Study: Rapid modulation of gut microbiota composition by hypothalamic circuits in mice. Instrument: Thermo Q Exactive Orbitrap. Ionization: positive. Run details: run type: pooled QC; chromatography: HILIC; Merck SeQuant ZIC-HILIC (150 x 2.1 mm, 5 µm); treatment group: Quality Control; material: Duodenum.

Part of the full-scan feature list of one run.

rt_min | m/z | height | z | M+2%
7.35 | 203.139 | 4.8e5 | - | -
7.35 | 429.307 | 1.7e5 | - | -
7.35 | 83.068 | 1.2e5 | - | -
7.35 | 83.068 | 9.9e4 | - | -
7.35 | 165.102 | 9.7e4 | - | -
7.35 | 212.149 | 7.0e4 | - | -
7.35 | 784.512 | 5.9e4 | - | -
7.35 | 199.180 | 5.9e4 | - | -
7.35 | 95.063 | 5.9e4 | - | -
7.35 | 170.092 | 5.0e4 | - | -
7.35 | 96.044 | 3.5e4 | - | -
7.35 | 105.045 | 3.2e4 | - | -
7.40 | 344.206 | 9.4e5 | 1 | -
7.40 | 138.043 | 6.7e5 | - | -
7.40 | 83.040 | 4.0e5 | - | -
7.40 | 158.096 | 2.2e5 | - | -
7.40 | 475.291 | 1.7e5 | - | -
7.40 | 291.069 | 1.6e5 | - | -
7.40 | 402.284 | 1.4e5 | - | -
7.40 | 182.154 | 1.3e5 | - | -
7.40 | 356.206 | 1.2e5 | - | -
7.40 | 786.527 | 8.3e4 | - | -
7.40 | 106.052 | 7.6e4 | - | -
7.40 | 136.087 | 7.2e4 | - | -
7.40 | 92.037 | 6.8e4 | - | -
7.40 | 81.025 | 6.7e4 | - | -
7.40 | 89.507 | 6.3e4 | - | -
7.40 | 109.072 | 5.8e4 | - | -
7.40 | 119.090 | 5.7e4 | - | -
7.40 | 113.034 | 4.9e4 | - | -
7.40 | 111.092 | 4.5e4 | - | -
7.40 | 144.175 | 4.0e4 | - | -
7.40 | 89.071 | 3.9e4 | - | -
7.40 | 122.060 | 3.7e4 | - | -
7.40 | 169.097 | 3.6e4 | - | -
7.40 | 182.081 | 3.5e4 | - | -
7.40 | 85.077 | 3.2e4 | - | -
7.45 | 378.238 | 6.4e5 | - | -
7.45 | 112.050 | 3.2e5 | - | -
7.45 | 174.149 | 1.7e5 | - | -
7.45 | 210.112 | 1.3e5 | - | -
7.45 | 230.138 | 1.3e5 | - | -
7.45 | 760.512 | 1.0e5 | - | -
7.45 | 138.995 | 7.2e4 | - | -
7.45 | 87.615 | 5.6e4 | - | -
7.45 | 157.097 | 4.3e4 | - | -
7.45 | 95.056 | 4.2e4 | - | -
7.45 | 239.149 | 3.6e4 | - | -
7.45 | 115.050 | 3.0e4 | - | -
7.45 | 140.071 | 2.6e4 | - | -
7.51 | 222.097 | 9.2e5 | - | -
7.51 | 204.087 | 6.1e5 | - | -
7.51 | 118.123 | 4.0e5 | - | -
7.51 | 72.081 | 2.8e5 | - | -
7.51 | 235.111 | 2.5e5 | - | -
7.51 | 83.080 | 1.9e5 | - | -
7.51 | 195.123 | 1.6e5 | - | -
7.51 | 125.071 | 6.7e4 | - | -
7.51 | 96.057 | 6.4e4 | - | -
7.51 | 98.071 | 6.2e4 | - | -
7.56 | 302.196 | 3.0e5 | - | -
7.56 | 171.149 | 2.2e5 | - | -
7.56 | 279.079 | 2.0e5 | - | -
7.56 | 264.126 | 1.4e5 | - | -
7.56 | 532.294 | 1.2e5 | - | -
7.56 | 187.108 | 1.1e5 | - | -
7.56 | 179.064 | 9.8e4 | - | -
7.56 | 126.055 | 9.7e4 | - | -
7.56 | 514.360 | 9.4e4 | - | -
7.56 | 528.375 | 5.5e4 | - | -
7.56 | 122.071 | 4.5e4 | - | -
7.56 | 87.055 | 4.1e4 | - | -
7.56 | 168.065 | 3.9e4 | - | -
7.56 | 156.077 | 3.4e4 | - | -
7.62 | 427.291 | 9.2e5 | 1 | -
7.62 | 526.293 | 6.5e5 | - | -
7.62 | 182.048 | 5.0e5 | - | -
7.62 | 152.071 | 1.6e5 | - | -
7.62 | 514.302 | 1.3e5 | - | -
7.62 | 215.139 | 8.6e4 | - | -
7.62 | 586.360 | 7.8e4 | - | -
7.62 | 168.123 | 6.7e4 | - | -
7.62 | 186.981 | 4.4e4 | - | -
7.62 | 148.097 | 4.3e4 | - | -
7.62 | 520.332 | 3.9e4 | - | -
7.67 | 118.086 | 9.4e5 | - | -
7.67 | 362.209 | 4.4e5 | 1 | -
7.67 | 221.095 | 3.4e5 | - | -
7.67 | 202.144 | 2.3e5 | - | -
7.67 | 142.026 | 2.1e5 | - | -
7.67 | 74.060 | 2.0e5 | - | -
7.67 | 128.071 | 7.8e4 | - | -
7.67 | 141.958 | 7.6e4 | - | -
7.67 | 180.990 | 7.5e4 | - | -
7.67 | 131.093 | 6.0e4 | - | -
7.67 | 517.330 | 4.6e4 | - | -
7.67 | 200.128 | 3.4e4 | - | -
7.67 | 125.082 | 2.5e4 | - | -
7.72 | 342.238 | 9.5e5 | 1 | -
7.72 | 318.181 | 8.3e5 | - | -
